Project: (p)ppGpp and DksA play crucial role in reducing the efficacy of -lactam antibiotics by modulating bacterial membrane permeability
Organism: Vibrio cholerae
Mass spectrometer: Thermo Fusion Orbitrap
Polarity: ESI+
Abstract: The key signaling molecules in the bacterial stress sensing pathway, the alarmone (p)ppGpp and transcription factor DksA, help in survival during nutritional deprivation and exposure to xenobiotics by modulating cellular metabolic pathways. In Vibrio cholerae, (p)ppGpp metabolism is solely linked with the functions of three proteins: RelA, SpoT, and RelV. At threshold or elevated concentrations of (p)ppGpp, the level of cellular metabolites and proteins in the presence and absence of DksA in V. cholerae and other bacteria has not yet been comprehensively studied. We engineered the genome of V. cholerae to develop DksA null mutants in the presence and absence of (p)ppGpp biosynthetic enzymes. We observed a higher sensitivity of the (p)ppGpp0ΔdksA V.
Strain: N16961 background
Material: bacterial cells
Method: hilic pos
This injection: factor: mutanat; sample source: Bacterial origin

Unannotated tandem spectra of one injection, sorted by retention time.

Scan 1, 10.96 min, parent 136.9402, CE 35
62.078 28
81.070 100
105.901 28
132.169 30

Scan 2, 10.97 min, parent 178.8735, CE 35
88.022 100
149.977 55
149.991 53
162.199 47

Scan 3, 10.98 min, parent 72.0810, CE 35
53.431 4
63.538 5
63.890 5
72.081 100

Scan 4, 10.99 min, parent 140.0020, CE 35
63.078 49
69.034 100
123.018 55

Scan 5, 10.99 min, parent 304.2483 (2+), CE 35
61.177 6
69.070 71
69.902 5
82.602 6
90.752 6
94.020 6
100.989 6
111.117 100
112.896 18
116.744 6
139.425 6
144.757 7
194.434 7
199.170 19
203.319 6
264.205 6
307.510 7
323.323 7
347.830 7
516.128 7

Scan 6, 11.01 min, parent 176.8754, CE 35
50.483 15
59.232 15
61.785 14
67.511 13
68.750 12
74.131 13
77.123 13
86.466 13
100.772 15
114.243 13
156.441 14
176.876 100

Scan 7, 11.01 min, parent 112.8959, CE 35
56.074 72
72.281 75
78.285 74
83.782 71
112.896 100

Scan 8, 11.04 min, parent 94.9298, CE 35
55.928 87
56.828 83
81.611 100
90.460 86

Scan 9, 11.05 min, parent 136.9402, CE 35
67.055 31
81.070 100
95.086 45

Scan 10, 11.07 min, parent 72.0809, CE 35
52.621 6
54.773 5
68.865 6
72.081 100

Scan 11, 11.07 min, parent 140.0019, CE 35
69.034 100
69.036 44
70.987 35

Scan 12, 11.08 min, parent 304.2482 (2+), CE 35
55.409 7
62.842 8
69.070 77
73.031 8
76.466 7
103.674 8
111.117 100
112.896 25
150.863 8
193.811 8
199.170 23
225.818 7
227.629 9
253.104 9
399.481 9

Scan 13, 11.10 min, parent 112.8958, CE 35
51.576 87
52.455 75
67.464 100
106.262 91
107.145 99

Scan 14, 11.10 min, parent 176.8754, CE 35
52.559 15
52.951 14
64.606 13
66.569 14
75.052 13
77.455 13
85.733 15
86.360 14
119.779 14
173.536 32
176.876 100

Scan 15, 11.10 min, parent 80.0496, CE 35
53.039 8
80.050 100

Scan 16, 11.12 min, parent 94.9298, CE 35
51.855 78
53.435 82
55.546 83
56.492 90
56.555 88
58.722 96
63.652 88
70.599 90
72.965 92
81.295 100

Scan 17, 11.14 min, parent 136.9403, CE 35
61.975 52
81.070 87
95.086 100
101.933 51
119.036 53

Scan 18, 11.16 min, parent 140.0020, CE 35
53.471 31
54.597 31
69.034 100
70.258 38
82.079 30
82.470 38
111.176 32

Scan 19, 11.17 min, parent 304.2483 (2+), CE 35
53.288 7
56.471 6
62.450 7
62.715 6
69.070 70
77.457 6
82.588 6
111.117 100
112.896 18
150.243 6
167.135 6
171.171 7
173.547 14
199.170 18
201.138 7
390.025 6
585.921 6

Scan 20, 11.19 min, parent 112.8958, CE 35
53.350 82
70.174 100
70.774 74
72.081 85
84.081 71

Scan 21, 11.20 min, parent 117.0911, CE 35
72.045 100

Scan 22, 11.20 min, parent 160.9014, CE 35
59.905 37
97.121 39
151.910 41
160.902 100

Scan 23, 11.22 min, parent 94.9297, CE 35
64.230 76
71.375 81
72.371 76
88.944 81
92.624 100
94.930 87

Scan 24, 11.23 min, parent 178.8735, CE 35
60.951 44
63.990 49
88.022 100

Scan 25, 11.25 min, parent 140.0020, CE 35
54.200 43
64.089 50
66.412 39
69.034 100
76.862 41
77.544 40
123.414 40
125.492 38

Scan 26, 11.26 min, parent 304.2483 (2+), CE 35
51.198 7
55.054 7
55.179 8
59.204 7
69.070 63
76.344 7
76.513 6
94.930 9
107.065 7
111.117 100
112.896 13
114.893 15
139.476 7
180.770 7
199.170 28
214.623 7
260.498 8
284.156 6

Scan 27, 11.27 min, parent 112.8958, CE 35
59.181 62
59.835 54
96.405 54
98.771 52
109.166 67
112.896 100

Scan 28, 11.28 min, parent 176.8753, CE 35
76.014 19
81.036 19
83.931 18
84.110 20
86.115 18
135.966 18
176.876 100

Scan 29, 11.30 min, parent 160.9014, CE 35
57.052 42
82.978 43
121.131 41
133.838 52
160.902 100

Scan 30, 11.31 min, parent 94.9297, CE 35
71.359 100
